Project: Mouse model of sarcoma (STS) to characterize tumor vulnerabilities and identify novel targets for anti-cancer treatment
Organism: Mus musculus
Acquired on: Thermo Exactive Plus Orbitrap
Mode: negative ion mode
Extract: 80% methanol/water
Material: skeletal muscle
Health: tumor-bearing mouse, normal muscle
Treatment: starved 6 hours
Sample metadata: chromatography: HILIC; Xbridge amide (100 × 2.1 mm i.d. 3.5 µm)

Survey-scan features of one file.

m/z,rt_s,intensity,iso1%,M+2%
88.998,186,2.2e5,-,-
217.012,186,1.3e5,-,-
88.970,186,5.9e4,-,-
466.294,186,3.8e4,-,-
171.028,188,1.7e5,-,-
269.212,188,6.5e4,-,-
472.328,188,5.0e4,-,-
540.367,188,3.5e4,-,-
570.378,188,3.5e4,-,-
89.038,189,1.1e5,-,-
155.010,189,3.6e4,-,-
502.338,189,1.9e4,-,-
112.052,190,2.4e5,-,-
136.892,190,1.7e4,-,-
88.041,191,1.8e5,-,-
254.080,191,1.4e5,-,-
293.033,191,7.7e4,-,-
180.034,191,7.1e4,-,-
172.142,191,6.5e4,-,-
103.004,191,5.4e4,-,-
683.420,191,3.9e4,-,-
256.077,191,3.4e4,-,-
466.331,191,2.1e4,-,-
241.012,191,1.5e4,-,-
202.109,191,1.1e4,-,-
118.023,193,2.1e5,-,-
437.214,193,1.3e5,-,-
134.895,193,8.6e4,-,-
307.035,193,7.9e4,-,-
216.088,193,5.7e4,-,-
281.099,193,4.2e4,-,-
237.091,193,3.9e4,-,-
276.062,193,3.2e4,-,-
87.010,193,2.3e4,-,-
129.092,193,2.3e4,-,-
410.131,194,1.1e5,-,-
220.107,194,9.6e4,-,-
212.023,194,9.3e4,-,-
330.117,194,8.6e4,-,-
218.114,194,8.0e4,-,-
126.905,194,7.5e4,-,-
229.156,194,6.9e4,-,-
171.066,194,6.6e4,-,-
243.171,194,4.7e4,-,-
487.305,194,2.4e4,-,-
160.062,195,2.9e5,-,-
392.120,195,1.8e5,-,-
228.000,195,1.1e5,-,-
317.099,195,8.1e4,-,-
169.123,195,4.4e4,-,-
226.990,195,2.3e4,-,-
88.998,196,2.6e5,-,-
89.042,196,1.5e5,-,-
89.009,196,9.5e4,-,-
158.082,196,1.6e4,-,-
227.067,198,1.5e5,-,-
866.559,198,2.5e4,-,-
243.197,198,2.5e4,-,-
837.531,198,1.8e4,-,-
205.160,198,1.6e4,-,-
117.015,199,2.6e5,-,-
95.976,199,7.6e4,-,-
117.005,199,4.7e4,-,-
273.002,199,1.9e4,-,-
203.989,199,1.6e4,-,-
229.033,200,3.2e5,5,-
810.510,200,4.4e4,-,-
245.007,200,3.7e4,-,-
761.498,200,3.2e4,-,-
241.181,200,3.0e4,-,-
89.034,202,2.3e5,-,-
191.020,202,1.3e5,-,-
140.002,202,1.3e5,-,-
893.577,202,6.8e4,-,-
206.046,202,4.1e4,-,-
120.027,202,3.1e4,-,-
88.012,202,2.8e4,-,-
167.013,203,1.5e5,-,-
135.030,203,9.7e4,-,-
201.057,203,1.4e4,-,-
263.041,204,3.2e5,16,-
117.015,204,2.4e5,-,-
208.986,204,1.0e5,-,-
124.988,204,7.0e4,-,-
89.037,204,5.7e4,-,-
117.033,204,5.3e4,-,-
892.575,206,1.3e5,-,-
186.046,206,1.0e5,-,-
760.496,206,6.5e4,-,-
759.570,206,5.3e4,-,-
239.165,206,4.2e4,-,-
210.983,206,3.7e4,-,-
347.026,206,3.2e4,-,-
811.514,206,2.9e4,-,-
442.281,206,2.5e4,-,-
183.016,206,1.0e4,-,-
361.114,206,8.8e3,-,-
112.988,207,2.5e5,-,-
863.569,207,2.1e5,-,-
254.015,207,7.5e4,-,-
836.525,207,5.2e4,-,-
217.003,207,4.0e4,-,-
393.124,207,3.0e4,-,-
868.573,207,3.0e4,-,-
229.997,207,2.8e4,-,-
136.892,207,2.5e4,-,-
894.582,207,2.3e4,-,-
103.004,208,3.8e4,-,-
316.121,208,2.2e4,-,-
174.978,208,1.9e4,-,-
135.030,209,2.4e5,-,-
83.014,209,1.3e5,-,-
130.051,209,8.9e4,-,-
87.045,209,7.9e4,-,-
112.012,209,3.1e4,-,-
281.099,209,3.1e4,-,-
117.055,209,2.3e4,-,-
211.022,209,2.2e4,-,-
96.993,209,2.1e4,-,-
293.151,209,1.7e4,-,-
862.566,211,3.1e5,-,-
112.988,211,2.2e5,-,-
88.041,211,1.7e5,10,-
229.156,211,6.6e4,-,-
320.063,211,3.1e4,-,-
236.005,211,2.1e4,-,-
116.992,211,1.8e4,-,-
220.179,211,8.3e3,-,-
193.037,211,8.2e3,-,-
193.995,211,8.1e3,-,-
91.029,212,2.3e5,-,-
175.033,212,3.5e4,-,-
313.018,212,1.5e4,-,-
135.045,212,1.5e4,-,-
156.067,212,1.4e4,-,-
203.037,212,1.3e4,-,-
83.014,213,1.3e5,-,-
117.046,213,2.6e4,-,-
760.573,213,2.2e4,-,-
158.082,213,2.0e4,-,-
255.012,213,1.9e4,-,-
150.002,213,1.6e4,-,-
247.005,213,1.3e4,-,-
301.093,213,1.3e4,-,-
269.028,213,1.2e4,-,-
786.512,214,3.3e5,-,-
75.009,214,1.5e5,-,-
212.023,214,1.2e5,-,-
273.043,214,5.5e4,-,-
226.013,214,2.4e4,-,-
302.052,214,2.2e4,-,-
79.957,214,1.8e4,-,-
300.107,214,1.6e4,-,-
789.521,214,1.5e4,-,-
874.565,214,1.5e4,-,-
98.734,214,1.4e4,-,-
113.991,214,1.4e4,-,-
285.062,214,1.2e4,-,-
256.077,214,8.0e3,-,-
309.113,216,2.9e5,11,-
152.996,216,2.8e5,-,-
85.030,216,2.5e5,-,-
117.023,216,2.5e5,-,-
175.021,216,2.3e5,-,-
257.028,216,1.9e5,10,-
146.082,216,1.6e5,-,-
157.123,216,1.4e5,-,-
117.025,216,1.3e5,-,-
290.020,216,9.2e4,-,-
437.214,216,8.4e4,21,-
328.046,216,8.0e4,-,-
175.017,216,7.3e4,-,-
117.033,216,6.6e4,-,-
199.038,216,6.5e4,-,-
322.115,216,6.2e4,-,-
175.033,216,6.2e4,-,-
144.030,216,5.1e4,-,-
116.935,216,4.0e4,-,-
173.082,216,3.8e4,-,-
199.022,216,3.7e4,-,-
88.004,216,3.6e4,-,-
315.034,216,3.2e4,-,-
144.067,216,3.1e4,-,-
132.868,216,2.7e4,-,-
126.020,216,2.6e4,-,-
127.004,216,2.5e4,-,-
358.112,216,2.4e4,-,-
71.050,216,2.2e4,-,-
280.068,216,2.0e4,-,-
161.065,216,2.0e4,-,-
260.024,216,2.0e4,-,-
215.104,216,1.8e4,-,-
215.140,216,1.8e4,-,-
288.120,216,1.7e4,-,-
174.077,216,1.6e4,-,-
185.057,216,1.5e4,-,-
279.135,216,1.5e4,-,-
272.994,216,1.4e4,-,-
287.071,216,8.9e3,-,-
327.058,216,8.8e3,-,-
